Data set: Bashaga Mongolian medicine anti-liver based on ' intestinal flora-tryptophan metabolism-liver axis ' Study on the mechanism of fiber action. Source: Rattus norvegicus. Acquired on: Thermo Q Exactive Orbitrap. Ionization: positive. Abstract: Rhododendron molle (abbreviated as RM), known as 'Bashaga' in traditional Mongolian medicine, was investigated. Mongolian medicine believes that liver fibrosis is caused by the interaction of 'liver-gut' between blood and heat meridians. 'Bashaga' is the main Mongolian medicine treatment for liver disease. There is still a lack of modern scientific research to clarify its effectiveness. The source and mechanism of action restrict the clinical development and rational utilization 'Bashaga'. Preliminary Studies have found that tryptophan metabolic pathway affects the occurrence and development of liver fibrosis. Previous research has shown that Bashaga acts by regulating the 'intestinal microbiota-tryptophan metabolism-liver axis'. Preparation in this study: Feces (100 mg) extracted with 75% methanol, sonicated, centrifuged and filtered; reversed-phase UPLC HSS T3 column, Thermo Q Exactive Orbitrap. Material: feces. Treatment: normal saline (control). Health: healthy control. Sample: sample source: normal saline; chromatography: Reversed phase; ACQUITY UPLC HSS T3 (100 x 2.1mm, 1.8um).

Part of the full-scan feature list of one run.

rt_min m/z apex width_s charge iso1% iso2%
6.97 503.2830 1.1e5 9 - - -
7.01 391.2457 9.7e5 24 1 23 -
7.01 452.2777 5.0e5 9 - - -
7.01 689.4008 4.9e5 22 1 47 -
7.01 328.3210 2.5e5 9 - - -
7.01 526.3021 2.1e5 13 - - -
7.01 369.2631 1.6e5 31 - - -
7.01 548.2829 1.1e5 11 - - -
7.01 711.3815 1.1e5 15 - - -
7.01 163.0391 9.4e4 13 - - -
7.01 416.3239 8.6e4 17 - - -
7.05 394.2780 1.2e6 9 1 23 -
7.05 199.9757 3.6e5 11 - - -
7.05 417.2968 2.7e5 13 - - -
7.05 393.3149 2.0e5 13 - - -
7.05 180.9901 1.7e5 20 - - -
7.05 200.9727 1.0e5 13 - - -
7.05 155.9875 9.6e4 11 - - -
7.05 522.2838 8.5e4 9 - - -
7.08 439.3212 6.4e5 11 1 31 -
7.08 239.1644 3.7e5 9 - - -
7.08 411.3265 3.1e5 15 - - -
7.08 197.0963 2.7e5 9 - - -
7.08 401.3419 2.6e5 13 - - -
7.08 209.0962 2.5e5 9 - - -
7.08 309.2426 1.1e5 9 - - -
7.12 279.2321 1.2e6 9 - - -
7.12 417.3368 5.5e5 9 - - -
7.12 473.3628 3.8e5 13 - - -
7.12 200.2014 2.9e5 17 - - -
7.12 437.3050 1.4e5 24 - - -
7.12 101.5093 1.3e5 37 - - -
7.12 339.2535 1.3e5 9 - - -
7.12 197.0011 1.1e5 20 - - -
7.12 456.3189 1.1e5 11 - - -
7.12 489.3583 1.0e5 22 - - -
7.16 484.2668 1.6e6 9 1 25 -
7.16 459.3478 1.6e6 13 - - -
7.16 441.3369 1.3e6 9 - - -
7.16 358.3682 9.0e5 9 - - -
7.16 466.3356 8.3e5 9 - - -
7.16 401.2879 5.3e5 9 - - -
7.16 386.3268 3.8e5 7 - - -
7.16 360.2279 3.7e5 24 2 44 -
7.16 184.0032 3.2e5 24 - - -
7.16 409.3102 3.1e5 13 - - -
7.16 197.1539 3.0e5 9 - - -
7.16 480.3685 2.1e5 9 - - -
7.16 130.1644 2.0e5 33 - - -
7.16 449.3273 1.8e5 17 - - -
7.16 441.3007 1.7e5 50 - - -
7.16 116.0711 1.2e5 55 - - -
7.16 157.9942 1.2e5 67 - - -
7.16 296.1449 1.1e5 15 - - -
7.16 469.3313 1.1e5 31 - - -
7.16 439.2848 1.1e5 13 - - -
7.19 399.3260 9.4e5 13 1 28 -
7.19 427.3212 4.2e5 13 - - -
7.19 507.2319 3.6e5 9 - - -
7.19 195.0808 2.0e5 17 - - -
7.19 714.3900 2.0e5 15 - - -
7.23 485.2494 5.3e5 13 1 22 -
7.23 326.3782 4.2e5 11 - - -
7.23 112.5200 4.2e5 17 - - -
7.23 293.1748 3.1e5 7 - - -
7.23 149.1327 2.7e5 11 - - -
7.23 111.5412 2.6e5 28 - - -
7.23 307.2268 2.3e5 17 - - -
7.23 201.1639 2.2e5 15 - - -
7.23 201.2354 1.7e5 35 - - -
7.23 314.3419 1.7e5 13 - - -
7.23 273.2217 1.5e5 15 - - -
7.23 489.3201 1.3e5 11 - - -
7.23 251.2007 1.1e5 17 - - -
7.23 205.1589 1.1e5 28 - - -
7.23 516.3339 1.0e5 20 - - -
7.23 162.1127 1.0e5 20 - - -
7.23 116.1438 9.6e4 26 - - -
7.27 275.1230 1.5e6 11 2 33 -
7.27 347.2218 1.4e6 11 - - -
7.27 296.6365 1.0e6 15 2 32 -
7.27 267.1370 1.0e6 9 - - -
7.27 113.5718 7.1e5 7 - - -
7.27 255.2319 6.9e5 9 - - -
7.27 282.2792 6.5e5 9 - - -
7.27 165.0913 5.9e5 9 - - -
7.27 237.2214 5.8e5 9 - - -
7.27 276.1233 5.8e5 9 - - -
7.27 381.3151 5.0e5 11 1 34 -
7.27 510.2123 5.0e5 9 - - -
7.27 295.6363 4.8e5 9 - - -
7.27 297.6342 4.8e5 7 - - -
7.27 508.2133 3.9e5 9 - - -
7.27 271.9829 3.6e5 7 - - -
7.27 277.1208 3.5e5 9 - - -
7.27 333.2425 3.5e5 9 - - -
7.27 219.2108 3.3e5 9 - - -
7.27 318.7061 2.9e5 7 - - -
7.27 132.0354 2.8e5 31 - - -
7.27 274.6250 2.3e5 9 - - -
7.30 683.5070 6.5e5 6 - - -
7.30 929.5598 5.9e5 9 - - -
7.30 746.4901 4.1e5 11 1 24 -
7.30 551.2398 3.9e5 9 - - -
7.30 890.4952 3.9e5 15 1 41 -
7.30 331.2066 3.6e5 26 2 46 -
7.30 492.2485 3.6e5 9 - - -
7.30 649.3763 2.3e5 13 - - -
7.30 963.4988 2.1e5 9 - - -
7.30 268.1540 1.5e5 24 - - -
7.30 719.4472 1.3e5 76 - - -
7.30 774.4115 1.1e5 52 - - -
7.30 572.3644 1.0e5 33 - - -
7.34 277.2164 1.2e6 11 1 26 -
7.34 728.4061 6.3e5 22 1 39 -
7.34 371.2585 4.9e5 11 1 27 -
7.34 333.2039 4.0e5 11 - - -
7.34 601.3121 2.8e5 13 - - -
7.34 498.2571 2.8e5 11 - - -
7.34 407.2951 2.5e5 7 - - -
7.34 661.5251 2.2e5 22 - - -
7.34 515.3350 2.1e5 13 - - -
7.34 733.3611 1.6e5 28 - - -
7.34 296.2302 1.6e5 13 - - -
7.34 895.4496 1.4e5 17 - - -
7.34 179.1069 1.3e5 61 - - -
7.34 253.2165 1.3e5 17 - - -
7.37 257.2113 1.2e6 9 - - -
7.37 325.2375 4.3e5 11 - - -
7.37 663.3564 3.6e5 11 - - -
7.37 275.2008 2.9e5 15 - - -
7.37 291.1957 2.3e5 15 - - -
7.37 309.2064 1.5e5 9 - - -
7.37 601.3627 1.2e5 22 - - -
7.37 109.5158 1.1e5 17 - - -
7.37 289.2164 9.0e4 15 - - -
7.41 417.3366 2.8e5 11 - - -
7.41 641.4027 2.6e5 11 1 48 -
7.41 385.3470 2.3e5 15 - - -
7.41 367.3362 1.7e5 13 - - -
7.41 389.3053 1.6e5 15 - - -
7.45 518.3223 8.6e5 9 1 28 -
7.45 296.1462 3.1e5 11 - - -
7.45 522.2836 2.2e5 13 - - -
7.48 443.3525 9.0e5 11 1 37 -
7.48 349.2352 4.4e5 9 - - -
7.48 309.2426 3.0e5 15 - - -
7.48 162.0552 2.3e5 20 - - -
7.48 311.2218 2.1e5 13 - - -
7.48 208.0607 1.9e5 13 - - -
7.48 509.3246 1.2e5 43 - - -
7.48 165.9910 1.2e5 26 - - -
7.48 280.1628 1.1e5 50 - - -
7.48 130.1659 8.8e4 24 - - -
7.48 167.1070 8.6e4 13 - - -
7.52 465.1654 1.5e6 7 1 25 -
7.52 488.2413 6.7e5 7 - - -
7.52 460.2098 6.6e5 7 - - -
7.52 200.2278 4.4e5 83 - - -
7.52 473.3263 2.3e5 11 - - -
7.52 415.3056 1.9e5 13 - - -
7.52 424.3290 1.7e5 26 - - -
7.52 225.0296 1.4e5 28 - - -
7.52 208.0397 1.3e5 50 - - -
7.52 748.4458 1.3e5 24 - - -
7.52 303.2321 1.3e5 9 - - -
7.52 461.3264 1.3e5 26 - - -
7.52 200.0129 1.2e5 59 - - -
7.52 582.3423 1.0e5 11 - - -
7.52 180.9899 9.0e4 22 - - -
7.56 370.2954 1.7e6 7 - - -
7.56 297.2426 1.5e6 9 1 20 -
7.56 293.2476 1.2e6 9 1 17 -
7.56 261.2215 1.0e6 9 - - -
7.56 459.3473 9.5e5 9 - - -
7.56 428.3736 5.2e5 9 1 31 -
7.56 415.3210 5.0e5 9 - - -
7.56 383.3310 4.1e5 15 - - -
7.56 556.3694 3.5e5 13 - - -
7.56 374.3268 3.4e5 9 - - -
7.56 243.2109 3.0e5 11 - - -
7.56 397.2952 2.7e5 15 - - -
7.56 919.5682 2.7e5 15 3 172 -
7.56 126.0553 1.9e5 17 - - -
7.56 123.1172 1.9e5 13 - - -
7.56 155.1069 1.4e5 9 - - -
7.56 283.2634 1.2e5 11 - - -
7.56 662.5279 8.8e4 9 - - -
7.59 401.3418 7.2e5 11 1 27 -
7.59 295.2634 2.8e5 15 - - -
7.59 225.1486 9.8e4 50 - - -
7.63 431.3126 3.9e5 13 1 34 -
7.63 253.1800 3.5e5 9 - - -
7.63 498.2835 2.4e5 11 - - -
7.63 483.3452 2.2e5 17 1 47 -
7.63 427.2843 1.8e5 9 - - -
7.63 425.3053 1.8e5 13 - - -
7.63 612.3226 1.2e5 15 - - -
7.63 307.2270 1.2e5 28 - - -
7.63 229.1437 1.1e5 17 - - -
